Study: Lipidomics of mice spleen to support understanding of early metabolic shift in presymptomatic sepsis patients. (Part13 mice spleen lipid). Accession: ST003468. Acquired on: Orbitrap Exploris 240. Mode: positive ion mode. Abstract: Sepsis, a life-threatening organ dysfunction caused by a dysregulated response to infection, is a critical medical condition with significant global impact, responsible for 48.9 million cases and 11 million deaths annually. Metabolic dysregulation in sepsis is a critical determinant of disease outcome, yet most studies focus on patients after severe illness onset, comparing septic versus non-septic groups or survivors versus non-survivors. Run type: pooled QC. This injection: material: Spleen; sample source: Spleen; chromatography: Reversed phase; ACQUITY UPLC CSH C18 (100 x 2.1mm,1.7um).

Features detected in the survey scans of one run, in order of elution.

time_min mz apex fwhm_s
5.03 617.152 4.2e5 5
5.05 865.233 1.0e6 12
5.06 878.570 1.0e6 7
5.06 598.221 5.2e5 10
5.06 892.262 4.3e5 12
5.07 818.243 3.1e6 5
5.07 656.190 1.4e6 5
5.08 896.167 6.8e5 12
5.08 941.229 5.9e5 5
5.09 912.197 1.8e6 6
5.10 850.177 6.7e5 5
5.10 853.231 6.5e5 12
5.10 940.227 6.2e5 5
5.10 968.258 5.8e5 7
5.10 857.129 5.4e5 7
5.12 972.164 3.6e6 7
5.12 566.212 3.5e6 5
5.12 878.203 8.1e5 5
5.12 1000.195 6.2e5 8
5.13 822.146 3.2e6 5
5.13 1028.227 1.3e6 7
5.13 429.373 1.0e6 5
5.13 804.554 9.9e5 8
5.14 854.228 5.2e5 7
5.14 819.171 4.5e5 5
5.15 852.230 7.4e5 11
5.16 595.137 2.6e6 5
5.16 840.575 1.1e6 5
5.16 672.218 8.2e5 4
5.16 655.194 4.3e5 5
5.17 814.559 1.5e6 5
5.17 700.252 7.2e5 6
5.17 728.284 5.5e5 5
5.17 577.217 5.4e5 5
5.17 797.533 4.5e5 5
5.18 535.170 4.0e6 6
5.18 552.197 2.2e6 7
5.18 910.275 4.4e5 7
5.19 517.159 6.7e5 6
5.19 854.210 4.9e5 4
5.20 778.538 6.6e5 6
5.20 982.312 5.9e5 5
5.20 672.454 5.5e5 14
5.22 926.249 4.9e6 6
5.25 650.470 4.7e5 6
5.26 708.112 6.8e5 4
5.27 714.214 1.3e6 5
5.27 707.112 7.9e5 5
5.27 678.507 5.1e5 8
5.28 728.230 4.7e5 6
5.29 738.304 1.2e6 5
5.31 789.197 2.0e6 5
5.31 780.553 1.5e6 6
5.31 667.177 8.9e5 6
5.32 745.154 3.9e6 5
5.32 788.196 2.0e6 5
5.32 673.167 1.8e6 6
5.32 822.146 7.1e5 5
5.32 763.545 6.9e5 6
5.32 829.106 5.7e5 5
5.33 674.166 1.3e6 6
5.33 727.143 6.2e5 3
5.34 612.200 5.6e6 6
5.34 462.147 2.3e6 6
5.35 701.559 2.1e6 7
5.38 790.559 2.1e6 6
5.38 773.532 8.5e5 6
5.39 804.553 1.8e6 13
5.40 808.512 2.3e6 5
5.40 730.246 1.4e6 11
5.41 704.212 5.4e6 21
5.41 805.265 3.4e6 13
5.41 807.265 1.3e6 7
5.41 910.270 9.0e5 5
5.41 882.240 6.3e5 3
5.41 801.161 4.6e5 3
5.42 268.978 9.2e5 6
5.42 819.281 8.7e5 10
5.42 579.126 8.1e5 5
5.42 854.208 6.3e5 4
5.42 426.431 5.1e5 6
5.43 712.291 5.3e6 6
5.43 968.260 4.4e6 6
5.43 577.126 2.4e6 5
5.43 926.249 2.3e6 9
5.43 692.170 1.7e6 5
5.43 203.086 1.7e6 5
5.43 954.241 1.6e6 6
5.43 933.126 1.4e6 6
5.43 918.151 7.4e5 6
5.43 677.195 5.6e5 5
5.43 917.148 5.6e5 7
5.44 371.101 4.6e6 6
5.44 445.120 4.0e6 6
5.44 726.305 3.3e6 5
5.44 299.062 2.4e6 5
5.44 684.453 1.7e6 5
5.44 610.184 9.9e5 6
5.44 919.151 9.1e5 5
5.44 225.043 6.9e5 6
